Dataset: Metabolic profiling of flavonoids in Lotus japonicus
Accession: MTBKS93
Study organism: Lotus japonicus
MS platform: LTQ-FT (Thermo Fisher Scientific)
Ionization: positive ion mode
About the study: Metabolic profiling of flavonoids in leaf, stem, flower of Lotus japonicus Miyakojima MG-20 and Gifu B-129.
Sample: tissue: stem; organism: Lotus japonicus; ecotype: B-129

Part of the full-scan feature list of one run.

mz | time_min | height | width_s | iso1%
833.2987 | 48.72 | 9.1e3 | 10 | -
235.1803 | 48.73 | 2.6e4 | 8 | 18
943.5251 | 48.73 | 2.5e4 | 11 | 56
595.7903 | 48.73 | 2.3e4 | 11 | 63
925.5146 | 48.73 | 1.9e4 | 11 | 59
595.7808 | 48.73 | 9.7e3 | 10 | 64
308.0005 | 48.77 | 2.2e4 | 46 | -
1045.5200 | 48.77 | 1.7e4 | 11 | 56
1249.6197 | 48.77 | 1.3e4 | 8 | 74
609.2673 | 48.78 | 1.6e4 | 125 | -
540.6121 | 48.80 | 1.6e4 | 124 | -
753.3115 | 48.80 | 1.0e4 | 9 | 39
304.6415 | 48.80 | 1.0e4 | 10 | 31
271.1878 | 48.84 | 3.6e4 | 28 | -
525.3032 | 48.85 | 8.8e3 | 11 | -
811.9186 | 48.87 | 1.5e4 | 115 | 12
973.4996 | 48.90 | 9.9e3 | 12 | -
1075.5667 | 48.94 | 1.6e4 | 9 | 58
433.1128 | 48.94 | 8.8e3 | 13 | 27
1044.5362 | 49.00 | 1.3e4 | 10 | 58
1485.6507 | 49.04 | 1.0e4 | 9 | 81
1080.3713 | 49.04 | 8.9e3 | 4 | -
875.3537 | 49.09 | 1.8e4 | 8 | 48
810.3910 | 49.09 | 1.2e4 | 322 | -
752.3333 | 49.10 | 2.5e4 | 9 | 37
833.2986 | 49.10 | 2.2e4 | 13 | 49
631.2758 | 49.10 | 1.1e4 | 11 | 37
757.2887 | 49.10 | 1.1e4 | 10 | 46
793.3060 | 49.10 | 1.0e4 | 14 | 55
735.3066 | 49.12 | 1.1e4 | 10 | 39
971.4838 | 49.16 | 9.4e3 | 14 | 54
249.2059 | 49.17 | 2.2e4 | 58 | -
728.2393 | 49.17 | 1.4e4 | 12 | 34
911.2958 | 49.17 | 1.1e4 | 11 | 55
377.0414 | 49.17 | 9.0e3 | 51 | -
503.1546 | 49.19 | 2.8e4 | 10 | 23
649.2866 | 49.19 | 9.5e3 | 30 | -
308.0005 | 49.20 | 2.0e4 | 10 | 19
522.1685 | 49.20 | 1.4e4 | 11 | -
1191.5781 | 49.26 | 1.9e4 | 9 | 66
271.1878 | 49.27 | 3.5e4 | 13 | -
760.3381 | 49.27 | 1.4e4 | 10 | 27
235.1803 | 49.30 | 3.1e4 | 21 | -
708.3796 | 49.36 | 8.8e3 | 9 | 40
607.2149 | 49.40 | 2.9e4 | 11 | 36
549.2118 | 49.40 | 1.4e4 | 11 | 39
602.2594 | 49.40 | 1.2e4 | 11 | -
538.1815 | 49.42 | 1.9e4 | 11 | -
1115.3361 | 49.42 | 1.5e4 | 12 | -
1058.3499 | 49.42 | 9.8e3 | 8 | 63
235.1803 | 49.44 | 3.1e4 | 7 | -
934.4998 | 49.44 | 1.3e4 | 7 | -
485.1442 | 49.46 | 2.1e4 | 12 | -
486.7443 | 49.46 | 1.9e4 | 10 | 50
269.0963 | 49.46 | 1.0e4 | 10 | 27
811.4475 | 49.46 | 9.8e3 | 11 | -
939.4556 | 49.46 | 9.8e3 | 8 | -
304.6408 | 49.46 | 9.4e3 | 21 | 35
1129.4372 | 49.46 | 9.0e3 | 9 | 60
827.4422 | 49.47 | 2.3e4 | 13 | 45
655.2738 | 49.47 | 1.6e4 | 10 | 41
567.2224 | 49.47 | 1.5e4 | 14 | 33
978.4474 | 49.47 | 1.0e4 | 4 | -
526.7405 | 49.47 | 1.0e4 | 8 | -
892.3801 | 49.47 | 9.7e3 | 7 | 46
521.1556 | 49.47 | 9.5e3 | 11 | -
324.5017 | 49.47 | 8.7e3 | 10 | 56
249.2059 | 49.50 | 2.5e4 | 18 | -
810.3031 | 49.50 | 9.3e3 | 8 | -
421.3459 | 49.52 | 1.3e4 | 5 | -
802.3165 | 49.52 | 1.1e4 | 6 | 75
1046.6169 | 49.53 | 9.6e3 | 13 | -
570.7374 | 49.55 | 2.4e4 | 14 | 53
1157.4372 | 49.55 | 1.4e4 | 15 | 52
683.3793 | 49.55 | 9.8e3 | 11 | -
1054.0350 | 49.57 | 3.7e4 | 10 | 107
701.3898 | 49.57 | 3.2e4 | 10 | 42
1057.0143 | 49.57 | 3.1e4 | 9 | 29
543.3682 | 49.57 | 2.9e4 | 13 | 39
707.4368 | 49.57 | 2.6e4 | 12 | 41
1046.0232 | 49.57 | 2.4e4 | 8 | 28
615.3894 | 49.57 | 2.3e4 | 10 | 39
421.3467 | 49.57 | 2.1e4 | 11 | 33
1036.5173 | 49.57 | 1.9e4 | 9 | 108
1057.5166 | 49.57 | 1.6e4 | 12 | -
1064.4553 | 49.57 | 1.4e4 | 10 | 33
457.3678 | 49.57 | 1.4e4 | 8 | 41
881.4534 | 49.57 | 1.3e4 | 13 | -
1027.4738 | 49.57 | 1.2e4 | 12 | 69
869.4891 | 49.57 | 9.3e3 | 12 | -
1102.6532 | 49.57 | 8.9e3 | 3 | -
983.5215 | 49.58 | 3.0e4 | 11 | 60
235.1804 | 49.58 | 3.0e4 | 6 | 19
309.9976 | 49.58 | 2.2e4 | 24 | -
1145.4454 | 49.58 | 2.0e4 | 17 | -
1070.5121 | 49.58 | 1.8e4 | 13 | -
633.4002 | 49.58 | 1.4e4 | 10 | -
480.3838 | 49.58 | 1.4e4 | 10 | -
837.4634 | 49.58 | 1.1e4 | 12 | -
1099.4384 | 49.58 | 9.2e3 | 14 | -
1068.4678 | 49.60 | 2.4e4 | 15 | -
1068.0046 | 49.60 | 2.2e4 | 12 | -
209.1035 | 49.60 | 1.8e4 | 5 | -
1083.4767 | 49.60 | 1.5e4 | 14 | 47
865.4579 | 49.60 | 1.1e4 | 11 | -
1334.1765 | 49.60 | 8.9e3 | 11 | -
348.8469 | 49.61 | 3.0e4 | 12 | 33
449.7327 | 49.61 | 2.7e4 | 11 | 43
1154.4432 | 49.61 | 1.7e4 | 15 | 92
1332.6713 | 49.61 | 1.5e4 | 13 | 109
1048.0082 | 49.61 | 9.2e3 | 13 | -
739.4177 | 49.61 | 8.7e3 | 11 | -
1076.4777 | 49.63 | 3.2e4 | 8 | 68
261.6313 | 49.63 | 2.4e4 | 12 | -
533.7525 | 49.63 | 2.3e4 | 15 | 59
209.1038 | 49.63 | 2.2e4 | 11 | -
1078.4781 | 49.63 | 1.8e4 | 10 | 72
533.7447 | 49.63 | 1.1e4 | 15 | -
815.9911 | 49.63 | 9.0e3 | 29 | -
1067.4639 | 49.65 | 3.6e4 | 15 | -
1072.4805 | 49.65 | 3.4e4 | 13 | 109
1191.5797 | 49.65 | 3.1e4 | 11 | 64
261.6325 | 49.65 | 2.9e4 | 5 | -
209.1047 | 49.65 | 2.8e4 | 7 | -
1056.5124 | 49.65 | 2.7e4 | 10 | -
209.1059 | 49.65 | 2.4e4 | 4 | -
209.1063 | 49.65 | 2.2e4 | 4 | -
380.0321 | 49.65 | 1.7e4 | 151 | -
1146.4493 | 49.65 | 1.5e4 | 14 | -
349.1739 | 49.65 | 1.5e4 | 11 | -
1069.4705 | 49.65 | 1.2e4 | 12 | -
349.1778 | 49.65 | 1.2e4 | 11 | -
209.3046 | 49.65 | 1.1e4 | 8 | -
795.4527 | 49.65 | 1.0e4 | 12 | -
649.2871 | 49.65 | 1.0e4 | 21 | -
449.7273 | 49.65 | 1.0e4 | 14 | 55
533.7426 | 49.65 | 9.5e3 | 16 | -
304.6410 | 49.65 | 9.2e3 | 11 | 44
1153.4405 | 49.66 | 3.2e4 | 17 | -
971.3542 | 49.66 | 1.8e4 | 9 | 47
611.2872 | 49.66 | 1.1e4 | 220 | -
261.6286 | 49.68 | 1.3e4 | 8 | -
902.4730 | 49.68 | 1.2e4 | 10 | -
1129.4736 | 49.70 | 1.9e4 | 14 | 44
591.2507 | 49.70 | 1.1e4 | 11 | 66
1089.4865 | 49.71 | 1.5e4 | 15 | -
876.3915 | 49.71 | 1.5e4 | 13 | -
261.3836 | 49.71 | 1.1e4 | 11 | -
1050.5359 | 49.71 | 9.2e3 | 13 | -
897.3403 | 49.74 | 1.4e4 | 8 | 94
535.1963 | 49.74 | 1.3e4 | 11 | 32
875.3884 | 49.76 | 3.5e4 | 12 | -
655.3327 | 49.76 | 9.2e3 | 11 | -
309.9976 | 49.79 | 2.2e4 | 19 | -
749.1596 | 49.79 | 1.5e4 | 8 | -
505.1705 | 49.79 | 1.3e4 | 10 | 34
540.9468 | 49.79 | 1.1e4 | 17 | -
535.1811 | 49.81 | 2.9e4 | 10 | 28
693.2026 | 49.81 | 2.6e4 | 11 | 35
364.1165 | 49.81 | 2.5e4 | 10 | 69
730.1866 | 49.81 | 1.9e4 | 7 | 67
355.6071 | 49.81 | 1.7e4 | 11 | 35
366.5986 | 49.81 | 1.7e4 | 10 | 28
242.7485 | 49.81 | 1.7e4 | 7 | 26
657.1813 | 49.81 | 1.4e4 | 9 | -
755.1770 | 49.81 | 1.4e4 | 10 | 40
777.1215 | 49.81 | 1.4e4 | 12 | 38
242.7467 | 49.81 | 1.3e4 | 9 | 33
242.7454 | 49.81 | 1.1e4 | 7 | 31
675.1919 | 49.82 | 3.4e4 | 10 | 34
1319.4853 | 49.82 | 2.7e4 | 11 | 84
499.1599 | 49.82 | 2.2e4 | 10 | 33
517.1705 | 49.82 | 2.0e4 | 10 | 33
366.5979 | 49.82 | 1.5e4 | 11 | 32
749.1695 | 49.82 | 1.4e4 | 12 | 27
1438.3715 | 49.82 | 9.4e3 | 6 | 62
364.6240 | 49.84 | 1.2e4 | 9 | -
1165.5166 | 49.86 | 1.3e4 | 9 | 106
731.2481 | 49.86 | 1.1e4 | 9 | -
1031.5049 | 49.89 | 2.4e4 | 10 | 58
304.6412 | 49.89 | 8.7e3 | 25 | -
828.3429 | 49.90 | 1.0e4 | 11 | -
308.0006 | 49.92 | 2.4e4 | 46 | -
235.1804 | 49.94 | 2.8e4 | 16 | 17
793.3061 | 49.94 | 1.4e4 | 12 | 55
271.1878 | 49.95 | 3.1e4 | 8 | 19
833.2985 | 49.95 | 2.9e4 | 10 | 46
1089.5830 | 49.95 | 2.2e4 | 8 | 63
562.3413 | 49.95 | 1.2e4 | 18 | 37
830.3645 | 49.95 | 9.3e3 | 9 | 42
394.2018 | 49.97 | 1.6e4 | 6 | -
480.1204 | 49.97 | 1.2e4 | 5 | -
538.1919 | 49.97 | 1.1e4 | 7 | -
304.6406 | 49.97 | 9.4e3 | 5 | 35
909.4811 | 49.99 | 1.2e4 | 4 | -
904.5247 | 49.99 | 1.1e4 | 5 | -
309.9978 | 50.15 | 2.3e4 | 8 | 11
308.0007 | 50.15 | 2.0e4 | 6 | 12
550.8489 | 50.15 | 1.1e4 | 20 | 71
304.6443 | 51.09 | 1.6e4 | 7 | -
270.1412 | 51.09 | 9.2e3 | 17 | -
811.3956 | 51.12 | 9.9e3 | 6 | -
304.6406 | 51.18 | 3.6e4 | 14 | -
610.2708 | 51.18 | 1.3e4 | 12 | -
405.2098 | 51.25 | 3.3e4 | 8 | 43
270.3092 | 51.25 | 9.7e3 | 7 | -
820.9897 | 51.29 | 3.6e4 | 7 | -
304.6431 | 51.29 | 3.6e4 | 10 | 37
409.4947 | 51.29 | 9.6e3 | 7 | 32
309.9978 | 51.33 | 8.7e3 | 27 | 15
439.9573 | 51.42 | 2.0e4 | 31 | -
308.0006 | 51.42 | 9.1e3 | 24 | -
610.2708 | 51.44 | 1.4e4 | 22 | -
405.2077 | 51.46 | 3.1e4 | 19 | -
408.4928 | 51.46 | 1.6e4 | 19 | -
203.0954 | 51.46 | 1.2e4 | 26 | 22
305.1422 | 51.46 | 1.1e4 | 24 | -
203.0940 | 51.46 | 1.0e4 | 6 | 26
309.9977 | 51.57 | 1.0e4 | 31 | -
842.3786 | 51.61 | 2.3e4 | 14 | -
405.2157 | 51.61 | 1.9e4 | 6 | -
304.6451 | 51.61 | 1.9e4 | 7 | 13
405.4660 | 51.61 | 1.6e4 | 7 | 35
408.5013 | 51.61 | 1.1e4 | 7 | -
304.6404 | 51.67 | 2.9e4 | 27 | 8
405.2076 | 51.67 | 2.0e4 | 7 | 78
304.6376 | 51.67 | 1.3e4 | 7 | -
408.4928 | 51.69 | 1.3e4 | 7 | 29
405.2159 | 51.72 | 2.0e4 | 8 | 78
304.6454 | 51.72 | 1.8e4 | 7 | -
842.8793 | 51.72 | 1.3e4 | 13 | -
407.5025 | 51.72 | 1.1e4 | 8 | 63
308.0004 | 51.83 | 9.5e3 | 11 | -
405.2076 | 51.87 | 2.0e4 | 17 | -
405.4592 | 51.91 | 3.0e4 | 28 | -
480.9842 | 51.91 | 9.4e3 | 66 | -
405.2079 | 51.96 | 3.5e4 | 20 | -
816.9608 | 51.96 | 2.1e4 | 32 | -
408.4928 | 51.96 | 1.9e4 | 32 | -
818.9578 | 51.96 | 1.1e4 | 39 | -
405.2032 | 51.96 | 1.1e4 | 32 | -
203.0950 | 51.96 | 1.1e4 | 17 | 37
203.0933 | 51.96 | 9.7e3 | 9 | 41
270.1392 | 51.96 | 9.3e3 | 9 | 32
407.4944 | 52.00 | 2.0e4 | 32 | -
270.1425 | 52.00 | 1.2e4 | 17 | 43
203.0959 | 52.00 | 1.2e4 | 15 | 33
270.3093 | 52.00 | 1.1e4 | 11 | -
810.3914 | 52.04 | 3.2e4 | 32 | -
812.9675 | 52.04 | 8.8e3 | 71 | -
459.9662 | 52.06 | 1.3e4 | 22 | -
408.5005 | 52.06 | 1.2e4 | 15 | 50
309.9979 | 52.17 | 9.1e3 | 19 | 19
405.2114 | 52.25 | 3.5e4 | 11 | -
457.9690 | 52.25 | 2.6e4 | 47 | -
455.9713 | 52.25 | 2.0e4 | 52 | -
812.4259 | 52.25 | 1.9e4 | 7 | -
305.1444 | 52.25 | 1.2e4 | 7 | -
270.3101 | 52.25 | 1.1e4 | 6 | -
405.2158 | 52.29 | 2.0e4 | 7 | -
304.6449 | 52.29 | 1.8e4 | 7 | -
304.6402 | 52.34 | 3.1e4 | 7 | -
816.9605 | 52.34 | 2.0e4 | 7 | -
304.6377 | 52.34 | 1.4e4 | 7 | -
610.2703 | 52.34 | 1.3e4 | 7 | 18
818.9573 | 52.34 | 1.1e4 | 7 | -
309.9981 | 52.38 | 9.5e3 | 25 | -
405.2029 | 52.38 | 8.6e3 | 7 | -
308.0009 | 52.39 | 9.2e3 | 28 | -
810.3920 | 52.41 | 3.1e4 | 23 | -
305.1431 | 52.41 | 1.4e4 | 27 | -
405.2152 | 52.45 | 2.0e4 | 5 | -
203.0958 | 52.45 | 1.3e4 | 14 | -
459.9662 | 52.45 | 1.3e4 | 19 | -
480.9844 | 52.45 | 9.3e3 | 74 | -
816.9638 | 52.52 | 2.1e4 | 11 | -
811.3961 | 52.52 | 1.4e4 | 65 | -
407.4946 | 52.56 | 2.2e4 | 13 | -
405.7100 | 52.56 | 1.6e4 | 9 | -
816.9603 | 52.63 | 2.1e4 | 20 | -
405.2115 | 52.72 | 3.4e4 | 8 | -
407.5018 | 52.72 | 1.1e4 | 14 | 63
270.3107 | 52.72 | 1.1e4 | 11 | -
550.8484 | 52.75 | 1.1e4 | 8 | 71
309.9980 | 52.77 | 9.7e3 | 69 | -
305.1441 | 52.79 | 1.2e4 | 20 | -
441.9552 | 52.85 | 1.3e4 | 114 | -
308.0008 | 52.89 | 9.9e3 | 26 | -
408.4930 | 52.92 | 1.8e4 | 27 | 45
407.4944 | 52.92 | 1.8e4 | 19 | 10
818.9579 | 52.92 | 1.3e4 | 19 | -
812.9678 | 52.92 | 9.6e3 | 65 | -
610.2706 | 52.95 | 1.6e4 | 16 | 16
405.2032 | 52.95 | 1.1e4 | 39 | -
203.0931 | 52.95 | 9.5e3 | 11 | -
203.0953 | 52.95 | 9.1e3 | 26 | -
270.3092 | 53.11 | 1.1e4 | 11 | -
811.3961 | 53.17 | 1.4e4 | 71 | -
405.2091 | 53.19 | 3.5e4 | 11 | 44
405.2152 | 53.19 | 1.9e4 | 8 | -
405.4651 | 53.19 | 1.5e4 | 14 | -
407.5016 | 53.19 | 1.1e4 | 12 | -
305.1449 | 53.25 | 1.1e4 | 11 | 20
439.9577 | 53.28 | 2.2e4 | 106 | -
610.2714 | 53.30 | 1.4e4 | 23 | -
408.4915 | 53.48 | 1.4e4 | 14 | -
810.3959 | 53.55 | 3.4e4 | 11 | -
304.6440 | 53.55 | 2.4e4 | 13 | -
816.9651 | 53.55 | 2.3e4 | 11 | -
610.2713 | 53.55 | 1.5e4 | 25 | -
203.0957 | 53.55 | 1.4e4 | 12 | 27
270.1422 | 53.55 | 1.3e4 | 11 | 30
409.4953 | 53.55 | 1.2e4 | 16 | -
441.9574 | 53.55 | 8.8e3 | 11 | -
405.2112 | 53.66 | 3.5e4 | 9 | -
842.3804 | 53.66 | 2.5e4 | 10 | -
407.4981 | 53.66 | 2.2e4 | 15 | -
405.2151 | 53.66 | 1.9e4 | 9 | -
459.9670 | 53.66 | 1.2e4 | 22 | 14
406.4988 | 53.66 | 9.5e3 | 17 | -
457.9691 | 53.85 | 2.6e4 | 19 | -
304.6440 | 53.85 | 2.3e4 | 21 | 64
405.7097 | 53.85 | 1.5e4 | 8 | -
203.0955 | 53.85 | 1.4e4 | 17 | 32
270.1424 | 53.85 | 1.3e4 | 18 | 34
408.4938 | 53.94 | 2.5e4 | 14 | -
455.9715 | 53.94 | 1.9e4 | 28 | -
406.4966 | 53.94 | 9.5e3 | 22 | -
405.4644 | 53.99 | 1.7e4 | 9 | 34
203.0956 | 53.99 | 1.3e4 | 19 | 35
270.3099 | 53.99 | 1.2e4 | 14 | -
407.4982 | 54.04 | 2.1e4 | 7 | -
304.6429 | 54.18 | 3.2e4 | 6 | 36
405.2161 | 54.18 | 1.9e4 | 9 | -
304.6455 | 54.18 | 1.7e4 | 9 | -
818.9586 | 54.24 | 1.3e4 | 33 | -
550.8486 | 54.24 | 1.0e4 | 15 | 72
308.0007 | 54.24 | 1.0e4 | 28 | -
1361.2598 | 54.24 | 9.7e3 | 103 | 39
610.2705 | 54.40 | 1.5e4 | 15 | -
405.2033 | 54.40 | 1.0e4 | 35 | 38
308.0010 | 54.40 | 9.0e3 | 27 | 17
305.1444 | 54.44 | 1.3e4 | 8 | 20
407.4998 | 54.49 | 2.1e4 | 6 | 35
405.4650 | 54.49 | 1.5e4 | 10 | -
409.4977 | 54.49 | 1.1e4 | 10 | 37
842.3807 | 54.53 | 2.3e4 | 12 | 22
812.4251 | 54.53 | 1.8e4 | 11 | -
610.2712 | 54.56 | 1.5e4 | 18 | -
309.9975 | 54.70 | 9.6e3 | 11 | -
304.6444 | 54.81 | 1.9e4 | 11 | 12
405.4648 | 54.81 | 1.7e4 | 9 | -
811.3958 | 54.81 | 1.4e4 | 46 | -
407.5011 | 54.81 | 1.2e4 | 7 | -
305.1432 | 54.84 | 1.3e4 | 23 | -
816.9617 | 54.87 | 2.4e4 | 73 | -
610.2713 | 54.87 | 1.5e4 | 17 | -
405.4541 | 54.87 | 9.3e3 | 72 | -
203.0931 | 54.87 | 8.9e3 | 7 | 48
405.4594 | 54.89 | 3.3e4 | 22 | -
408.4934 | 54.89 | 2.6e4 | 12 | -
407.4948 | 54.89 | 2.4e4 | 12 | -
203.0954 | 54.89 | 1.5e4 | 15 | 28
270.1416 | 54.89 | 1.3e4 | 19 | 25
203.0941 | 54.89 | 1.1e4 | 13 | 40
270.1395 | 54.89 | 1.0e4 | 13 | 32
270.3086 | 54.89 | 1.0e4 | 12 | -
550.8488 | 54.92 | 1.1e4 | 14 | -
405.2115 | 55.03 | 3.4e4 | 12 | 45
304.6429 | 55.03 | 3.2e4 | 12 | 44
842.3799 | 55.03 | 2.5e4 | 25 | 58
406.4991 | 55.03 | 9.2e3 | 25 | -
812.4255 | 55.07 | 1.8e4 | 11 | -
304.6451 | 55.07 | 1.7e4 | 8 | 13
407.5034 | 55.07 | 1.1e4 | 7 | -
308.0009 | 55.10 | 1.0e4 | 39 | -
818.9581 | 55.12 | 1.2e4 | 24 | -
304.6378 | 55.13 | 1.4e4 | 22 | -
309.9978 | 55.13 | 9.2e3 | 29 | 33
816.9610 | 55.21 | 2.3e4 | 24 | -
610.2705 | 55.21 | 1.3e4 | 12 | -
203.0952 | 55.26 | 1.4e4 | 31 | -
405.4587 | 55.44 | 3.2e4 | 26 | -
304.6442 | 55.47 | 3.1e4 | 12 | 48
405.4661 | 55.47 | 1.5e4 | 15 | 38
405.7129 | 55.47 | 1.5e4 | 15 | -
408.4963 | 55.50 | 2.6e4 | 14 | 20
457.9692 | 55.50 | 2.6e4 | 33 | -
842.3819 | 55.50 | 2.4e4 | 14 | 59
810.3931 | 55.53 | 3.5e4 | 28 | -
405.7099 | 55.53 | 1.5e4 | 8 | -
203.0958 | 55.53 | 1.4e4 | 8 | 32
270.1421 | 55.53 | 1.4e4 | 13 | -
270.3092 | 55.53 | 1.1e4 | 19 | -
406.4963 | 55.53 | 1.0e4 | 30 | 26
405.4590 | 55.56 | 3.3e4 | 7 | -
407.4950 | 55.56 | 2.5e4 | 14 | 29
816.9625 | 55.56 | 2.4e4 | 28 | -
610.2719 | 55.56 | 1.4e4 | 22 | -
408.5007 | 55.62 | 1.2e4 | 10 | -
